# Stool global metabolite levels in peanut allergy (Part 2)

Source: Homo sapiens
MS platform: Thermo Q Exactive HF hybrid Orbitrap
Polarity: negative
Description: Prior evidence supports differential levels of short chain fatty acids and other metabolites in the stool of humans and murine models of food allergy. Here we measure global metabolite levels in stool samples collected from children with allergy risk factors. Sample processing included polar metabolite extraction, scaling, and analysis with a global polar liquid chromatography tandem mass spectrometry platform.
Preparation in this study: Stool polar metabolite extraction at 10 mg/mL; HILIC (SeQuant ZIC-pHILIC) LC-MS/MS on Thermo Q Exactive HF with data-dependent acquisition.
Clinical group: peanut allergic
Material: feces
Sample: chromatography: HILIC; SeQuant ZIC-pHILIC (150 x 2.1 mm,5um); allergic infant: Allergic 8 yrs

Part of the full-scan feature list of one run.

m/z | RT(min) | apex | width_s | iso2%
152.035 | 6.45 | 5.0e4 | 10 | -
171.139 | 6.45 | 4.8e4 | 30 | -
154.087 | 6.45 | 4.7e4 | 11 | -
114.935 | 6.45 | 4.4e4 | 14 | -
261.134 | 6.45 | 4.3e4 | 81 | -
90.970 | 6.45 | 4.2e4 | 26 | -
141.073 | 6.47 | 1.0e5 | 24 | -
201.040 | 6.47 | 9.2e4 | 52 | -
257.139 | 6.47 | 6.7e4 | 35 | -
147.066 | 6.47 | 6.5e4 | 19 | -
247.039 | 6.47 | 6.4e4 | 18 | -
168.066 | 6.47 | 5.2e4 | 15 | -
635.272 | 6.47 | 4.9e4 | 32 | -
153.751 | 6.47 | 4.8e4 | 31 | -
133.050 | 6.47 | 4.8e4 | 11 | -
481.281 | 6.47 | 4.6e4 | 57 | -
73.018 | 6.49 | 2.0e5 | 6 | -
140.065 | 6.49 | 1.5e5 | 10 | -
215.129 | 6.49 | 1.1e5 | 24 | -
159.755 | 6.49 | 8.8e4 | 20 | -
134.047 | 6.49 | 8.8e4 | 15 | -
197.056 | 6.49 | 7.4e4 | 23 | -
175.774 | 6.49 | 6.5e4 | 24 | -
168.427 | 6.49 | 6.4e4 | 29 | -
275.060 | 6.49 | 6.0e4 | 32 | -
253.145 | 6.49 | 5.0e4 | 14 | -
413.255 | 6.49 | 4.9e4 | 64 | -
128.065 | 6.49 | 4.7e4 | 24 | -
203.001 | 6.49 | 4.3e4 | 17 | -
252.034 | 6.49 | 4.3e4 | 14 | -
125.000 | 6.49 | 4.2e4 | 17 | -
141.055 | 6.51 | 2.4e5 | 20 | -
281.140 | 6.51 | 2.2e5 | 28 | -
214.072 | 6.51 | 1.9e5 | 24 | -
125.035 | 6.51 | 9.6e4 | 12 | -
635.308 | 6.51 | 8.6e4 | 43 | -
217.071 | 6.51 | 8.6e4 | 123 | -
240.088 | 6.51 | 7.3e4 | 27 | -
145.079 | 6.51 | 6.8e4 | 20 | -
301.166 | 6.51 | 6.5e4 | 24 | -
204.088 | 6.51 | 5.6e4 | 7 | -
243.087 | 6.51 | 5.5e4 | 62 | -
317.652 | 6.51 | 5.1e4 | 31 | -
136.407 | 6.51 | 4.9e4 | 14 | -
115.039 | 6.51 | 4.8e4 | 16 | -
421.260 | 6.51 | 4.3e4 | 30 | -
130.050 | 6.54 | 2.1e5 | 17 | -
273.171 | 6.54 | 8.9e4 | 30 | -
222.077 | 6.54 | 8.8e4 | 17 | -
136.081 | 6.54 | 8.6e4 | 19 | -
197.057 | 6.54 | 8.0e4 | 23 | -
210.041 | 6.54 | 7.3e4 | 20 | -
129.055 | 6.54 | 7.1e4 | 33 | -
123.901 | 6.54 | 4.6e4 | 18 | -
147.066 | 6.54 | 4.4e4 | 13 | -
169.062 | 6.56 | 2.1e5 | 19 | -
151.083 | 6.56 | 2.0e5 | 49 | -
137.079 | 6.56 | 1.1e5 | 24 | -
131.071 | 6.56 | 1.1e5 | 14 | -
121.029 | 6.56 | 9.5e4 | 28 | -
207.087 | 6.56 | 7.8e4 | 47 | -
171.066 | 6.56 | 4.3e4 | 26 | -
181.094 | 6.59 | 7.8e4 | 14 | -
117.055 | 6.59 | 6.8e4 | 11 | -
96.969 | 6.59 | 6.5e4 | 20 | -
317.132 | 6.59 | 4.9e4 | 24 | -
113.060 | 6.59 | 4.7e4 | 12 | -
143.071 | 6.61 | 2.3e5 | 17 | -
225.113 | 6.61 | 1.7e5 | 31 | -
135.073 | 6.61 | 1.4e5 | 37 | -
195.077 | 6.61 | 7.3e4 | 23 | -
135.045 | 6.61 | 7.0e4 | 32 | -
190.018 | 6.61 | 6.7e4 | 20 | -
240.099 | 6.61 | 4.7e4 | 29 | -
166.050 | 6.61 | 4.4e4 | 16 | -
140.065 | 6.64 | 1.2e5 | 23 | -
380.992 | 6.64 | 1.2e5 | 13 | -
145.050 | 6.64 | 8.7e4 | 14 | -
271.584 | 6.64 | 7.6e4 | 37 | -
93.000 | 6.64 | 7.3e4 | 16 | -
168.066 | 6.64 | 5.5e4 | 13 | -
114.935 | 6.64 | 4.6e4 | 9 | -
194.997 | 6.67 | 2.0e5 | 25 | -
188.092 | 6.67 | 1.5e5 | 55 | -
210.126 | 6.67 | 1.4e5 | 33 | -
157.061 | 6.67 | 1.4e5 | 20 | -
236.056 | 6.67 | 1.3e5 | 14 | -
144.030 | 6.67 | 9.0e4 | 15 | -
93.000 | 6.67 | 7.7e4 | 18 | -
117.055 | 6.67 | 7.1e4 | 7 | -
130.087 | 6.67 | 5.7e4 | 14 | -
115.039 | 6.67 | 5.4e4 | 13 | -
141.073 | 6.67 | 5.1e4 | 9 | -
174.113 | 6.67 | 4.5e4 | 19 | -
161.045 | 6.69 | 2.6e5 | 89 | -
144.066 | 6.69 | 1.3e5 | 22 | -
121.029 | 6.69 | 9.0e4 | 14 | -
116.071 | 6.69 | 5.5e4 | 13 | -
317.653 | 6.69 | 4.9e4 | 10 | -
263.115 | 6.69 | 4.3e4 | 24 | -
